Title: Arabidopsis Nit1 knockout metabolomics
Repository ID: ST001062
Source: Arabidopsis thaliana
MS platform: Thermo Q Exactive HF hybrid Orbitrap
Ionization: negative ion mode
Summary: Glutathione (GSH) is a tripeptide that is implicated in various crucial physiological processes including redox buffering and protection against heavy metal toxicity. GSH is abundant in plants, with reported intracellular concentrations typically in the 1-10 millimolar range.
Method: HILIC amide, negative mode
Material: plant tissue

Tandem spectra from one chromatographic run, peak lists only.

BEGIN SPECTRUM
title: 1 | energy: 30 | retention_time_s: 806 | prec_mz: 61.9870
#m/z (Th) | relative abundance (%)
61.9870 | 100
END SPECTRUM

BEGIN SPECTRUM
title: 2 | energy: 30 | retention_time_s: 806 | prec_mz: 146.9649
#m/z (Th) | relative abundance (%)
61.9870 | 100
END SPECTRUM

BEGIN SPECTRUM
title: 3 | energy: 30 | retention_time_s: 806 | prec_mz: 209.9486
#m/z (Th) | relative abundance (%)
61.9870 | 100
209.9487 | 76
END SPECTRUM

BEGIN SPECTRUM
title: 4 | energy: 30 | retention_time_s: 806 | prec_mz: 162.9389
#m/z (Th) | relative abundance (%)
61.9870 | 100
END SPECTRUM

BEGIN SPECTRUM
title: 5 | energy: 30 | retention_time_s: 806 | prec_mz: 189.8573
#m/z (Th) | relative abundance (%)
143.8641 | 100
161.8748 | 51
61.9870 | 16
189.8575 | 13
END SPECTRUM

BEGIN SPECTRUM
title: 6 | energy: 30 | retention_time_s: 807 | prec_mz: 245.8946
#m/z (Th) | relative abundance (%)
61.9870 | 100
245.8947 | 40
199.9013 | 37
END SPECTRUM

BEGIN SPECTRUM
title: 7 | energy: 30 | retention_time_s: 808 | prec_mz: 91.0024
#m/z (Th) | relative abundance (%)
81.9633 | 100
60.8028 | 87
63.8692 | 87
73.7807 | 84
78.8093 | 82
57.3769 | 80
53.5537 | 77
86.2245 | 77
64.8352 | 76
81.6509 | 75
55.3535 | 75
83.6633 | 75
88.5560 | 75
60.0745 | 74
59.3864 | 73
54.6820 | 72
61.7300 | 72
89.0983 | 70
END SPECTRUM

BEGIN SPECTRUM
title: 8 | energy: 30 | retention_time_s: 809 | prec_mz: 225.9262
#m/z (Th) | relative abundance (%)
61.9870 | 100
225.9264 | 62
END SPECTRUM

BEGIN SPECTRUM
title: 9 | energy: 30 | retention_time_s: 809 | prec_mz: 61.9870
#m/z (Th) | relative abundance (%)
61.9870 | 100
END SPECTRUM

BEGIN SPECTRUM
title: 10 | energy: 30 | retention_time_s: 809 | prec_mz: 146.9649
#m/z (Th) | relative abundance (%)
61.9870 | 100
END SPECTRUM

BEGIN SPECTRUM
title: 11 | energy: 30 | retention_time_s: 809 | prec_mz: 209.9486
#m/z (Th) | relative abundance (%)
61.9870 | 100
209.9487 | 73
END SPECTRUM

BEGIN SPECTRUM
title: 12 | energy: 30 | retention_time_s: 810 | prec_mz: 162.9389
#m/z (Th) | relative abundance (%)
61.9870 | 100
116.9196 | 2
END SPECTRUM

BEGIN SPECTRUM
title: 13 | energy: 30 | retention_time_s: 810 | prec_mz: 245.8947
#m/z (Th) | relative abundance (%)
61.9870 | 100
199.9012 | 42
245.8948 | 41
END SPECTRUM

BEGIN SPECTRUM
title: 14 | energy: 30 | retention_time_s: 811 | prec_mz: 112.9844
#m/z (Th) | relative abundance (%)
68.9947 | 100
85.0284 | 92
73.6140 | 91
END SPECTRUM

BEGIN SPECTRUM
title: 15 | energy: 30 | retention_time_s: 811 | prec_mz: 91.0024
#m/z (Th) | relative abundance (%)
76.4129 | 100
66.2699 | 98
76.9718 | 95
END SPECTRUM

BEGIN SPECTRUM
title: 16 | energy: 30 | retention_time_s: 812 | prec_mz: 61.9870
#m/z (Th) | relative abundance (%)
61.9870 | 100
END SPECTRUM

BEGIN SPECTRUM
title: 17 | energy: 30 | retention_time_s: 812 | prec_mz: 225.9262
#m/z (Th) | relative abundance (%)
61.9870 | 100
225.9263 | 73
END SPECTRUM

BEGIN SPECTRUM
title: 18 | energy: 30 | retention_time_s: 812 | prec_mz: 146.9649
#m/z (Th) | relative abundance (%)
61.9870 | 100
END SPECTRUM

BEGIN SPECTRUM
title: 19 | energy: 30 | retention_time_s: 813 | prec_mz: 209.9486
#m/z (Th) | relative abundance (%)
61.9870 | 100
209.9486 | 71
END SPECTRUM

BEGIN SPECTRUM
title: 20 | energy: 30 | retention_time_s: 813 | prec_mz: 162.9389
#m/z (Th) | relative abundance (%)
61.9870 | 100
116.9199 | 3
END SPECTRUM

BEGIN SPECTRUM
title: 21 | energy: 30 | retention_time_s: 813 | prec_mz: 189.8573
#m/z (Th) | relative abundance (%)
143.8641 | 100
161.8748 | 51
61.9870 | 21
189.8576 | 17
END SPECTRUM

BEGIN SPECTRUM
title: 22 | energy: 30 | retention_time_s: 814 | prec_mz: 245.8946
#m/z (Th) | relative abundance (%)
61.9870 | 100
245.8949 | 42
199.9013 | 38
END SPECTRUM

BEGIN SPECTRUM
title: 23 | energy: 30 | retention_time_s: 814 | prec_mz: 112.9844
#m/z (Th) | relative abundance (%)
68.9944 | 100
85.0282 | 80
83.5465 | 66
END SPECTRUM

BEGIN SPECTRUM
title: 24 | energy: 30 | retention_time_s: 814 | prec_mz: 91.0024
#m/z (Th) | relative abundance (%)
65.6681 | 100
61.1045 | 89
60.3531 | 87
END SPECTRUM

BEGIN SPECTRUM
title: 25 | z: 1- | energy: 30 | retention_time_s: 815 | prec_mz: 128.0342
#m/z (Th) | relative abundance (%)
128.0342 | 100
106.8391 | 2
END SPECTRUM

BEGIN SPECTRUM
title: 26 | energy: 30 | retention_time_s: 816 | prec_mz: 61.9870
#m/z (Th) | relative abundance (%)
61.9870 | 100
END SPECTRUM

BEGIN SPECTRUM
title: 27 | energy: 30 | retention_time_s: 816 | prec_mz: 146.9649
#m/z (Th) | relative abundance (%)
61.9870 | 100
END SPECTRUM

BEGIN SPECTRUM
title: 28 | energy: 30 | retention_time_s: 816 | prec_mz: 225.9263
#m/z (Th) | relative abundance (%)
61.9870 | 100
225.9263 | 63
END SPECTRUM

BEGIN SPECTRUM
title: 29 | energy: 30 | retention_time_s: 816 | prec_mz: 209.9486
#m/z (Th) | relative abundance (%)
61.9870 | 100
209.9487 | 81
END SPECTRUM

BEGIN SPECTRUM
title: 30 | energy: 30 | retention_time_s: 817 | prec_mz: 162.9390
#m/z (Th) | relative abundance (%)
61.9870 | 100
116.9198 | 2
END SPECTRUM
